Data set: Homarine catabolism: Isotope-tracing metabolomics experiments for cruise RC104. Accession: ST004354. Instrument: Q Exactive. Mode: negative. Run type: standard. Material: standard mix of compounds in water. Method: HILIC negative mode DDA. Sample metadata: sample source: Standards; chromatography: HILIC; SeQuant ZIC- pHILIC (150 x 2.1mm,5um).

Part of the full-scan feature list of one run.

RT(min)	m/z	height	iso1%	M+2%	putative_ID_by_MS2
14.37	61.9870	1.2e6	-	-
14.37	61.0168	7.9e4	-	-
14.41	145.0509	1.2e5	7	-
14.46	214.0808	1.3e5	-	-
14.50	61.0005	1.1e5	-	-
14.59	61.0169	7.8e4	-	-
14.73	136.9389	2.1e5	10	12
14.75	61.0168	1.1e5	-	-
14.75	118.9408	9.7e4	-	-
14.77	96.9588	2.8e6	-	-
14.77	61.9870	1.2e6	-	-
14.77	61.0007	1.2e5	-	-
14.77	98.9546	1.2e5	-	-
14.77	166.9741	1.1e5	-	-
14.77	152.9165	1.1e5	-	-
14.77	78.9577	9.3e4	-	-
14.77	61.0158	8.1e4	-	-
14.82	145.0509	1.4e5	-	-
14.84	88.9867	1.7e5	-	-
14.86	214.0805	1.0e5	-	-
14.88	61.9870	1.2e6	-	-
14.93	61.1148	9.2e4	-	-
14.95	61.0168	1.0e5	-	-
14.97	61.0005	1.3e5	-	-
14.99	85.0282	6.6e5	4	-
15.01	173.0082	4.1e6	6	1
15.01	129.0181	1.4e6	4	1
15.01	61.9870	1.2e6	-	-
15.03	61.9953	1.6e6	-	-
15.03	111.0075	4.4e5	5	-
15.21	61.0166	8.2e4	-	-
15.25	61.0171	8.8e4	-	-
15.34	122.0347	1.1e5	-	-
15.36	61.9870	1.1e6	-	-
15.36	120.0555	9.9e4	-	-
15.40	107.0350	3.6e5	-	-
15.40	145.0509	1.3e5	-	-
15.40	92.0241	1.2e5	-	-
15.40	136.0505	1.1e5	-	-
15.40	105.0445	9.9e4	-	-
15.40	148.0505	9.1e4	10	-
15.40	134.0348	9.0e4	-	-
15.40	163.0616	8.4e4	-	-
15.43	214.0806	1.3e5	-	-
15.43	65.0132	9.6e4	-	-
15.47	191.0189	5.4e5	8	-	Isocitric acid, C6H8O7 [M-H]-
15.47	61.0170	8.8e4	-	-
15.49	61.0003	1.0e5	-	-
15.54	214.0805	1.1e5	14	-
15.76	61.0007	1.3e5	-	-
15.82	61.9870	1.1e6	-	-
15.89	61.0005	1.1e5	-	-
16.10	214.0809	1.2e5	-	-
16.12	61.9870	1.0e6	-	-
16.15	61.0168	1.1e5	-	-
16.23	61.0169	1.1e5	-	-
16.29	145.0509	1.3e5	-	-
16.31	214.0810	1.5e5	-	-
16.40	61.0005	1.3e5	-	-
16.49	61.9870	1.0e6	-	-
16.56	214.0801	1.2e5	-	-
16.71	145.0508	1.6e5	-	-
16.71	214.0809	1.2e5	-	-
16.71	131.0351	9.7e4	-	-
16.71	130.0399	9.0e4	-	-
16.82	83.0238	5.3e5	3	-
16.82	107.0238	7.8e4	-	-
16.84	91.0288	2.9e5	-	-
16.84	145.0509	2.0e5	-	-
16.84	105.0445	1.1e5	-	-
16.84	121.0507	1.1e5	-	-
16.84	133.0508	1.0e5	-	-
16.84	171.0667	8.9e4	-	-
16.84	161.0921	7.9e4	-	-
16.86	61.0007	1.2e5	-	-
16.92	61.9870	9.5e5	-	-
17.06	61.9870	9.1e5	-	-
17.06	214.0806	1.4e5	-	-
17.06	61.0005	1.1e5	-	-
17.12	131.0352	8.3e4	-	-
17.16	61.9870	9.4e5	-	-
17.19	61.0168	1.0e5	-	-
17.23	94.9793	8.3e5	-	-
17.27	61.0007	1.2e5	-	-
17.36	61.0168	9.6e4	-	-
17.36	61.1148	9.3e4	-	-
17.42	61.0004	1.1e5	-	-
17.42	131.0351	8.0e4	-	-
17.49	61.9870	9.9e5	-	-
17.60	145.0508	1.5e5	-	-
17.60	131.0351	8.2e4	-	-
17.62	214.0810	1.2e5	-	-
17.66	61.0004	1.0e5	-	-
17.73	61.0163	8.7e4	-	-
17.86	61.9870	9.2e5	-	-
18.00	61.9870	9.2e5	-	-
18.03	61.0007	1.1e5	-	-
18.15	61.0004	1.2e5	-	-
18.17	212.0547	8.6e4	-	-
18.26	145.0509	1.5e5	-	-
18.26	61.0008	1.2e5	-	-
18.26	212.0943	9.8e4	-	-
18.26	131.0351	8.3e4	-	-
18.31	61.1149	7.8e4	-	-
18.41	61.0005	1.2e5	-	-
18.45	107.0353	2.4e5	-	-
18.47	61.9870	8.8e5	1	-
18.60	214.0800	1.1e5	-	-
18.62	61.0168	1.2e5	-	-
18.66	61.0004	1.3e5	-	-
18.69	61.0168	9.2e4	-	-
18.71	212.0551	8.8e4	-	-
18.76	61.1148	7.8e4	-	-
18.80	105.0445	1.9e5	-	-
18.80	134.0348	1.9e5	-	-
18.82	61.9870	1.0e6	-	-
18.86	61.0007	1.3e5	-	-
19.04	61.0006	1.4e5	-	-
19.07	92.0241	2.5e5	4	-
19.07	131.0351	1.8e5	5	-
19.07	66.0085	1.1e5	-	-
19.11	118.0078	2.0e5	-	-
19.17	98.0234	1.0e5	-	-
19.19	61.0008	1.2e5	-	-
19.32	61.0168	9.5e4	-	-
19.36	61.1148	9.2e4	-	-
19.41	214.0806	1.2e5	-	-
19.49	214.0806	1.2e5	-	-
19.51	61.9870	9.1e5	-	-
19.51	61.0007	1.5e5	-	-
19.60	61.9870	8.3e5	-	-
19.69	173.1035	1.8e5	9	-
19.71	61.0005	1.2e5	-	-
19.73	61.9870	8.8e5	-	-
19.77	61.0007	1.4e5	-	-
19.80	61.0169	9.7e4	-	-
19.86	98.0234	1.1e5	-	-
19.92	94.9793	7.6e5	-	-
19.92	61.0005	1.2e5	-	-
20.04	214.0808	1.3e5	11	-
20.06	61.0008	1.1e5	-	-
20.13	61.0005	1.3e5	-	-
20.17	94.9793	7.3e5	-	-
20.26	120.0555	2.3e5	7	-
20.26	61.0170	1.0e5	-	-
20.32	82.0285	2.0e5	-	-
20.37	214.0801	1.3e5	-	-
20.40	122.0348	3.4e5	-	-
20.45	61.0004	1.2e5	-	-
20.45	61.0169	1.1e5	-	-
20.48	61.9870	8.3e5	-	-
20.54	61.0007	1.3e5	-	-
20.54	214.0810	1.2e5	-	-
20.64	94.9793	7.8e5	-	-
20.68	61.9870	7.9e5	-	-
20.79	118.0078	2.0e5	-	-
20.83	122.0348	3.2e5	-	-
20.83	131.0351	1.9e5	-	-
20.83	66.0084	1.7e5	-	-
20.83	107.0431	1.6e5	-	-
20.85	61.0005	1.4e5	-	-
20.95	61.0008	1.1e5	-	-
20.96	61.0169	9.4e4	-	-
21.00	214.0810	1.2e5	-	-
21.05	94.9793	7.2e5	-	-
21.10	61.9870	8.0e5	-	-
21.10	61.0009	1.3e5	-	-
21.10	214.0808	1.1e5	-	-
21.27	61.0008	1.2e5	-	-
21.29	90.0084	9.9e4	-	-
21.32	214.0808	1.2e5	-	-
21.44	61.9870	7.8e5	-	-
21.44	214.0796	1.1e5	-	-
21.44	61.0168	9.1e4	-	-
21.56	94.9793	7.3e5	-	-
21.60	66.0084	1.1e5	-	-
21.62	61.9870	7.4e5	-	-
21.62	61.0168	1.0e5	-	-
21.64	214.0808	1.1e5	-	-
21.66	61.0007	1.2e5	-	-
21.75	61.0005	1.4e5	-	-
21.83	120.0555	2.5e5	-	-
21.83	124.0504	1.9e5	-	-
21.99	61.9870	7.8e5	-	-
21.99	214.0800	1.2e5	-	-
22.02	61.0168	8.9e4	-	-
22.09	61.0004	1.5e5	-	-
22.16	61.1149	8.3e4	-	-
22.25	61.9870	7.7e5	-	-
22.27	94.9793	7.2e5	-	-
22.27	61.0006	1.4e5	-	-
22.38	214.0806	1.3e5	-	-
22.38	61.0005	1.3e5	-	-
22.46	107.0431	1.8e5	-	-
22.46	61.1148	9.1e4	-	-
22.51	212.0547	8.9e4	-	-
22.62	61.9870	7.7e5	-	-
22.68	61.9870	7.5e5	-	-
22.68	61.0169	1.2e5	-	-
22.78	168.9602	9.7e4	-	-
22.84	152.9825	1.9e5	-	-
22.85	61.9951	2.1e6	1	-
22.85	61.9870	7.6e5	-	-
22.85	61.0007	1.6e5	-	-
22.88	172.9694	7.7e4	-	-
22.94	61.9870	6.8e5	-	-
22.96	212.0938	9.4e4	-	-
23.09	214.0808	1.1e5	-	-
23.11	61.9870	7.8e5	-	-
23.22	74.9925	1.3e6	-	-
23.23	131.0352	2.5e5	-	-
23.32	177.0409	8.1e4	-	-
23.36	61.9870	6.9e5	-	-
23.44	61.9870	8.5e5	-	-
23.52	94.9793	7.3e5	-	-
23.52	131.0352	3.3e5	-	-
23.57	61.0168	1.2e5	-	-
23.61	61.0005	2.4e5	-	-
23.74	126.0185	1.4e5	-	-
23.80	65.9972	9.0e5	4	-
23.80	139.0502	4.0e5	-	-
23.80	131.0352	3.9e5	-	-
23.84	61.0006	2.6e5	-	-
23.84	61.0169	1.5e5	-	-
23.87	121.0508	3.5e5	-	-
23.87	61.1149	2.2e5	-	-
23.92	74.0235	7.4e5	-	-
24.01	117.0293	8.2e4	-	-
24.04	177.0409	1.4e5	-	-
24.04	90.0183	1.0e5	-	-
24.09	61.0008	2.5e5	-	-
24.12	61.0005	2.4e5	-	-
24.15	61.0169	1.8e5	-	-
24.15	223.0831	7.9e4	-	-
24.18	117.0292	8.2e4	-	-
24.26	97.0394	1.2e6	-	-
24.30	61.0169	1.9e5	-	-
24.30	106.0160	8.2e4	-	-
24.35	131.0451	8.0e4	-	-
24.40	61.0006	2.4e5	-	-
24.49	73.0156	7.7e5	-	-
24.49	117.0293	9.0e4	-	-
24.52	162.0300	2.1e5	-	-
24.54	61.0168	1.6e5	-	-
24.56	106.0160	1.1e5	-	-
24.60	117.0290	7.7e4	-	-
24.65	61.0004	1.6e5	-	-
24.67	116.0242	3.1e5	-	-
24.69	61.0169	1.8e5	-	-
24.69	166.9565	1.1e5	-	-
24.80	61.0020	9.8e4	-	-
24.84	73.0156	9.7e5	-	-
